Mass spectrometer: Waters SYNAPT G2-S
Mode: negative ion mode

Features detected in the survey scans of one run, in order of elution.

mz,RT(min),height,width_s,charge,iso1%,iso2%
316.944,13.26,2.1e4,20,1,6,-
384.930,13.26,1.1e4,17,-,-,-
468.889,13.26,9.8e3,17,-,-,-
180.972,13.26,9.0e3,24,1,4,-
452.915,13.26,8.9e3,17,-,-,-
400.904,13.26,8.4e3,20,1,8,3
332.918,13.26,8.2e3,53,1,8,8
536.874,13.26,7.5e3,17,1,7,10
620.833,13.26,7.2e3,17,-,-,-
604.860,13.26,6.6e3,17,1,11,-
484.862,13.26,6.0e3,25,-,-,-
840.764,13.26,6.0e3,17,-,-,-
772.778,13.26,5.9e3,17,-,-,-
552.848,13.26,5.8e3,20,1,19,-
824.789,13.26,5.6e3,17,-,-,-
264.932,13.26,5.4e3,101,-,-,-
688.820,13.26,5.2e3,17,-,-,-
520.901,13.26,5.0e3,17,-,-,-
704.792,13.26,4.7e3,20,1,17,-
788.751,13.26,4.3e3,17,1,20,-
636.807,13.26,3.9e3,20,-,-,-
740.830,13.26,3.9e3,17,-,-,-
416.877,13.26,3.5e3,20,1,10,-
720.765,13.26,3.2e3,20,1,20,-
568.821,13.26,3.1e3,65,-,-,-
348.890,13.26,3.0e3,81,-,-,-
500.835,13.26,2.4e3,60,1,13,-
808.817,13.26,2.4e3,17,-,-,-
804.724,13.26,2.1e3,28,-,-,-
736.737,13.26,1.5e3,12,-,-,-
672.846,13.32,5.1e3,17,1,12,-
238.930,13.32,1.8e3,160,-,-,-
325.180,13.40,1.7e3,28,-,-,-
174.955,13.46,1.8e4,36,-,-,-
130.966,13.46,5.4e3,31,-,-,-
304.910,13.46,4.2e3,12,-,-,-
146.961,13.46,3.0e3,28,-,-,-
320.882,13.46,2.4e3,12,-,-,-
134.865,13.46,2.2e3,17,-,-,-
194.904,13.46,2.0e3,31,-,-,-
146.938,13.46,2.0e3,36,-,-,-
132.867,13.46,1.7e3,17,-,-,-
116.928,13.54,3.3e4,16,-,-,-
117.928,13.54,2.8e3,13,-,-,-
200.879,13.54,1.7e3,13,-,-,-
224.060,13.59,2.9e3,16,2,27,-
238.075,13.59,2.4e3,23,2,29,-
246.073,13.67,4.3e3,20,2,22,-
145.930,13.73,1.7e4,33,1,4,-
352.849,13.73,6.4e3,28,1,10,-
195.912,13.73,4.3e3,48,-,-,-
151.923,13.73,3.5e3,60,-,-,-
307.853,13.73,1.7e3,23,1,31,-
235.924,13.79,8.1e3,39,1,9,2
101.941,13.79,5.2e3,39,-,-,-
420.835,13.79,3.9e3,33,1,16,-
356.826,13.79,2.9e3,33,1,15,17
424.811,13.79,2.2e3,36,-,-,-
262.855,13.79,2.2e3,33,-,-,-
